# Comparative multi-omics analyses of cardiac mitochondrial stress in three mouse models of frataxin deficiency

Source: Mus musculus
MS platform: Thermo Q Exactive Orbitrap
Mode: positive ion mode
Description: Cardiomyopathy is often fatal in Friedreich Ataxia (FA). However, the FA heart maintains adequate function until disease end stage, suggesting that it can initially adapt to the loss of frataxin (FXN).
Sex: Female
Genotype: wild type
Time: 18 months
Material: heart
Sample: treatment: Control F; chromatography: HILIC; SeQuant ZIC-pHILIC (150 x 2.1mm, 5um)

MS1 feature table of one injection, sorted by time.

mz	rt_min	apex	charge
388.053	5.40	6.6e4	-
454.024	5.40	5.5e4	-
557.184	5.40	4.9e4	-
559.160	5.40	4.3e4	-
227.060	5.40	3.6e4	-
142.948	5.40	3.6e4	-
153.077	5.40	3.5e4	-
223.108	5.40	3.3e4	-
268.084	5.42	3.9e5	-
350.094	5.42	3.7e5	1
177.088	5.42	2.2e5	-
479.192	5.42	2.1e5	-
366.072	5.42	2.0e5	-
215.223	5.42	1.9e5	-
160.062	5.42	1.5e5	-
636.143	5.42	1.2e5	-
229.155	5.42	1.2e5	-
119.090	5.42	1.0e5	-
134.117	5.42	7.6e4	-
112.087	5.42	5.2e4	-
191.081	5.42	4.3e4	-
238.051	5.42	3.1e4	-
158.165	5.44	3.7e5	1
227.223	5.44	2.7e5	-
180.102	5.44	2.2e5	-
176.139	5.44	1.4e5	-
136.056	5.44	1.1e5	-
372.076	5.44	1.1e5	1
140.143	5.44	7.0e4	-
617.191	5.44	6.5e4	-
557.168	5.44	6.4e4	-
451.049	5.44	6.3e4	-
330.203	5.44	6.1e4	-
175.119	5.44	5.5e4	-
213.123	5.44	5.0e4	-
429.002	5.44	4.2e4	-
326.253	5.44	3.5e4	-
146.165	5.46	3.1e5	-
301.137	5.46	1.5e5	-
424.031	5.46	1.1e5	-
178.107	5.46	9.0e4	-
160.097	5.46	7.7e4	-
172.112	5.46	5.6e4	-
196.993	5.46	4.5e4	-
192.138	5.46	4.2e4	-
182.190	5.46	4.0e4	-
115.123	5.46	3.8e4	-
145.134	5.46	3.4e4	-
178.086	5.46	3.3e4	-
200.201	5.46	3.2e4	-
183.113	5.46	3.2e4	-
252.188	5.46	3.1e4	-
136.067	5.48	1.0e5	-
194.085	5.48	5.0e4	-
405.036	5.48	5.0e4	-
214.144	5.48	4.6e4	-
367.075	5.48	4.2e4	-
197.092	5.48	3.8e4	-
83.056	5.48	3.8e4	-
293.195	5.48	3.6e4	-
270.279	5.48	3.5e4	-
173.128	5.48	3.3e4	-
280.090	5.50	6.5e4	-
256.022	5.50	4.2e4	-
201.123	5.50	3.8e4	-
165.925	5.50	3.8e4	-
175.108	5.50	3.4e4	-
257.113	5.50	3.1e4	-
206.102	5.52	4.0e5	-
137.059	5.52	3.2e5	-
448.075	5.52	1.2e5	-
317.131	5.52	9.5e4	-
479.155	5.52	5.1e4	-
260.150	5.52	3.4e4	-
212.059	5.54	3.2e5	-
188.092	5.54	1.9e5	-
290.196	5.54	1.1e5	-
72.081	5.54	7.9e4	-
290.063	5.54	7.8e4	-
234.041	5.54	6.7e4	-
141.113	5.54	5.5e4	-
295.150	5.56	3.6e4	-
240.232	5.56	3.1e4	-
117.139	5.59	3.5e5	-
136.057	5.59	8.5e4	-
181.142	5.59	7.5e4	-
90.055	5.61	4.4e5	-
224.164	5.61	7.6e4	-
275.110	5.63	2.1e5	-
270.155	5.63	2.1e5	-
253.128	5.63	1.4e5	-
113.071	5.63	1.1e5	-
186.995	5.63	7.1e4	-
268.998	5.63	6.6e4	-
162.076	5.63	5.5e4	-
234.097	5.63	5.0e4	-
220.064	5.63	4.5e4	-
158.044	5.63	4.0e4	-
207.106	5.63	4.0e4	-
157.108	5.63	3.8e4	-
266.196	5.63	3.7e4	-
167.118	5.63	3.5e4	-
153.090	5.63	3.5e4	-
200.164	5.63	3.1e4	-
252.108	5.65	4.4e5	1
298.186	5.65	3.5e5	1
166.086	5.65	1.8e5	-
326.207	5.65	9.9e4	-
196.097	5.65	9.3e4	-
207.124	5.65	4.2e4	-
114.061	5.67	6.8e4	-
216.087	5.67	5.0e4	-
195.113	5.67	4.6e4	-
201.087	5.67	3.7e4	-
274.165	5.69	1.5e5	-
114.060	5.74	6.6e4	-
188.128	5.74	5.1e4	-
170.118	5.76	5.1e4	-
196.064	5.78	2.0e5	-
271.092	5.78	5.3e4	-
173.092	5.78	4.3e4	-
86.071	5.78	3.5e4	-
104.107	5.80	3.6e5	-
126.022	5.80	3.2e5	-
115.063	5.80	2.4e5	-
132.077	5.80	1.3e5	-
249.107	5.80	9.7e4	-
147.076	5.80	8.2e4	-
162.112	5.80	6.0e4	-
130.123	5.80	4.6e4	-
152.022	5.82	1.1e5	-
177.075	5.82	1.1e5	-
232.115	5.82	6.1e4	-
192.102	5.84	2.0e5	-
114.063	5.84	1.5e5	-
166.072	5.84	8.6e4	-
247.004	5.84	6.1e4	-
253.061	5.84	5.0e4	-
228.122	5.84	4.8e4	-
180.978	5.84	4.1e4	-
128.953	5.89	1.5e5	-
262.981	5.89	1.0e5	-
206.027	5.89	7.2e4	-
184.003	5.89	4.2e4	-
198.043	5.89	3.9e4	-
198.209	5.89	3.9e4	-
297.007	5.89	3.2e4	-
227.060	5.89	3.1e4	-
235.128	5.91	1.1e5	-
174.076	5.91	7.1e4	-
198.011	5.91	6.0e4	-
238.987	5.91	4.8e4	-
304.008	5.91	3.2e4	-
233.197	5.93	1.1e5	-
179.994	5.93	4.7e4	-
146.111	5.95	3.9e4	-
208.096	5.97	1.0e5	-
181.015	5.97	5.8e4	-
218.159	5.97	4.3e4	-
106.086	5.97	3.6e4	-
447.029	5.97	3.5e4	-
223.008	5.97	3.3e4	-
85.028	5.99	8.0e4	-
146.124	5.99	7.5e4	-
212.074	5.99	6.9e4	-
146.113	5.99	6.3e4	-
158.111	5.99	4.4e4	-
181.047	5.99	4.0e4	-
210.080	5.99	3.7e4	-
296.206	5.99	3.2e4	-
133.076	5.99	3.1e4	-
219.137	6.01	1.7e5	-
159.065	6.01	1.5e5	-
87.044	6.01	8.3e4	-
366.213	6.01	4.6e4	-
196.004	6.01	4.5e4	-
342.238	6.01	3.5e4	-
346.999	6.01	3.1e4	-
240.120	6.04	3.9e5	1
270.170	6.04	1.2e5	-
327.067	6.04	8.2e4	-
196.108	6.04	5.8e4	-
156.102	6.04	4.7e4	-
113.035	6.04	4.6e4	-
186.034	6.04	3.4e4	-
123.092	6.04	3.3e4	-
289.040	6.06	1.8e5	-
325.017	6.06	1.3e5	-
248.164	6.06	5.7e4	-
406.053	6.06	5.6e4	-
242.053	6.06	4.1e4	-
181.097	6.06	3.7e4	-
204.995	6.06	3.4e4	-
138.055	6.08	3.9e5	1
771.162	6.08	4.9e4	-
612.069	6.08	4.8e4	-
687.201	6.08	3.3e4	-
102.034	6.08	3.1e4	-
537.166	6.08	3.1e4	-
137.071	6.10	1.2e5	-
180.099	6.10	1.1e5	-
199.108	6.10	9.6e4	-
188.035	6.10	9.5e4	-
368.094	6.10	8.0e4	-
761.219	6.10	7.3e4	-
242.151	6.10	6.0e4	-
316.187	6.10	5.8e4	-
563.070	6.10	5.4e4	-
192.087	6.10	5.2e4	-
70.065	6.10	4.9e4	-
587.114	6.10	4.1e4	-
226.082	6.10	4.0e4	-
384.071	6.12	2.6e5	-
343.045	6.12	8.5e4	-
446.286	6.12	7.3e4	-
568.120	6.12	5.6e4	-
207.159	6.12	4.2e4	-
234.133	6.12	3.9e4	-
303.228	6.12	3.8e4	-
435.092	6.12	3.3e4	-
387.046	6.14	6.8e4	-
225.196	6.14	4.7e4	-
257.980	6.14	3.7e4	-
142.050	6.14	3.3e4	-
220.170	6.14	3.2e4	-
315.137	6.14	3.1e4	-
117.102	6.16	1.3e5	-
263.136	6.16	1.0e5	-
150.091	6.16	6.4e4	-
189.123	6.16	6.4e4	-
357.213	6.16	5.0e4	-
425.048	6.16	4.3e4	-
279.159	6.16	4.2e4	-
217.107	6.16	4.1e4	-
138.103	6.16	4.0e4	-
232.049	6.18	3.5e5	1
216.072	6.18	1.2e5	-
230.169	6.18	8.4e4	-
163.075	6.18	6.8e4	-
360.027	6.18	5.3e4	-
193.002	6.18	5.1e4	-
220.133	6.18	4.9e4	-
140.070	6.18	4.2e4	-
175.087	6.18	4.2e4	-
310.222	6.18	4.0e4	-
126.091	6.18	3.7e4	-
239.019	6.18	3.5e4	-
177.088	6.18	3.4e4	-
139.050	6.20	3.1e5	-
72.080	6.20	1.3e5	-
386.265	6.20	1.3e5	-
469.302	6.20	1.1e5	-
374.265	6.20	4.6e4	-
267.111	6.22	1.7e5	-
142.086	6.22	1.7e5	-
175.045	6.22	1.5e5	-
70.065	6.22	1.4e5	-
121.040	6.22	1.0e5	-
368.149	6.22	9.0e4	-
292.163	6.22	5.1e4	-
434.195	6.22	4.9e4	-
191.164	6.22	4.6e4	-
213.054	6.22	4.1e4	-
125.083	6.22	4.0e4	-
236.113	6.22	4.0e4	-
179.128	6.22	3.9e4	-
161.092	6.22	3.7e4	-
318.191	6.24	4.4e5	1
191.023	6.24	1.4e5	-
137.039	6.24	8.8e4	-
213.004	6.24	4.5e4	-
240.066	6.24	4.3e4	-
134.060	6.27	2.1e5	-
182.104	6.27	1.8e5	-
201.124	6.27	4.1e4	-
286.176	6.29	4.7e4	-
154.086	6.29	3.6e4	-
109.076	6.31	5.6e4	-
83.063	6.31	5.1e4	-
181.039	6.31	5.0e4	-
170.081	6.31	4.4e4	-
119.035	6.31	4.2e4	-
204.123	6.33	1.5e5	-
166.123	6.33	1.1e5	-
210.112	6.33	3.9e4	-
160.062	6.33	3.8e4	-
206.117	6.33	3.1e4	-
254.159	6.33	3.1e4	-
138.043	6.35	3.2e5	-
178.072	6.35	2.7e5	-
317.017	6.35	7.5e4	-
292.972	6.35	4.2e4	-
393.033	6.35	4.0e4	-
162.128	6.35	3.6e4	-
196.064	6.37	1.8e5	-
122.547	6.37	1.6e5	-
209.102	6.37	7.2e4	-
298.022	6.37	6.2e4	-
222.037	6.37	4.9e4	-
229.119	6.37	4.0e4	-
224.038	6.37	3.9e4	-
136.039	6.37	3.3e4	-
202.991	6.37	3.1e4	-
276.040	6.39	3.6e5	1
231.084	6.39	1.1e5	-
154.072	6.39	9.0e4	-
279.015	6.39	7.4e4	-
273.167	6.39	5.1e4	-
114.128	6.39	4.4e4	-
834.239	6.39	4.3e4	-
347.007	6.39	4.3e4	-
355.075	6.39	3.6e4	-
181.010	6.41	2.9e5	-
273.084	6.41	1.9e5	-
137.041	6.41	1.4e5	-
371.052	6.41	1.2e5	-
160.025	6.41	8.9e4	-
271.002	6.41	7.0e4	-
192.105	6.41	6.2e4	-
218.045	6.41	4.9e4	-
374.027	6.41	4.7e4	-
184.068	6.41	4.6e4	-
311.040	6.41	4.6e4	-
204.027	6.41	3.2e4	-
295.046	6.43	1.8e5	-
279.069	6.43	1.2e5	-
235.013	6.43	9.0e4	-
127.123	6.43	5.5e4	-
121.072	6.43	4.1e4	-
126.091	6.43	3.7e4	-
132.050	6.43	3.6e4	-
343.197	6.43	3.2e4	-
176.139	6.46	8.3e4	-
186.054	6.46	5.5e4	-
147.113	6.46	4.8e4	-
122.554	6.46	4.4e4	-
200.176	6.46	4.4e4	-
75.100	6.46	3.4e4	-
112.087	6.46	3.3e4	-
219.013	6.46	3.1e4	-
191.081	6.48	3.2e5	1
195.099	6.48	2.3e5	-
111.537	6.48	5.6e4	-
157.108	6.48	5.6e4	-
194.996	6.48	3.8e4	-
167.118	6.50	3.1e4	-
102.066	6.52	3.7e5	-
225.083	6.52	2.5e5	1
244.089	6.52	1.9e5	-
139.098	6.52	1.7e5	-
181.039	6.52	1.2e5	-
205.040	6.52	6.9e4	-
200.045	6.52	6.6e4	-
190.123	6.52	4.0e4	-
134.071	6.52	4.0e4	-
146.060	6.52	3.6e4	-
173.071	6.52	3.1e4	-
184.057	6.54	3.9e5	1
182.081	6.54	2.7e5	1
178.086	6.54	2.6e5	-
210.149	6.54	1.3e5	-
144.094	6.54	8.1e4	-
137.059	6.54	5.3e4	-
164.107	6.54	4.7e4	-
98.071	6.54	4.7e4	-
203.062	6.56	4.0e5	1
219.040	6.56	3.2e5	1
200.128	6.56	2.4e5	-
236.022	6.56	1.9e5	-
244.035	6.56	1.7e5	-
228.098	6.56	9.6e4	-
159.008	6.56	9.1e4	-
153.102	6.56	4.5e4	-
247.064	6.56	4.3e4	-
406.164	6.56	4.1e4	-
165.062	6.56	4.0e4	-
263.041	6.56	3.7e4	-
260.067	6.58	2.1e5	-
265.139	6.58	1.8e5	-
181.039	6.58	9.7e4	-
217.016	6.58	9.2e4	-
206.048	6.58	7.7e4	-
203.009	6.58	6.6e4	-
238.019	6.58	6.4e4	-
145.133	6.58	3.5e4	-
222.149	6.58	3.2e4	-
241.011	6.60	7.5e4	-
164.067	6.60	5.7e4	-
260.055	6.60	4.9e4	-
239.050	6.60	4.7e4	-
225.034	6.60	4.3e4	-
140.045	6.60	3.2e4	-
112.051	6.63	2.8e5	-
120.102	6.63	1.4e5	-
222.043	6.63	3.5e4	-
188.128	6.63	3.4e4	-
201.131	6.63	3.1e4	-
182.058	6.65	6.6e4	-
140.070	6.65	4.7e4	-
189.123	6.65	4.6e4	-
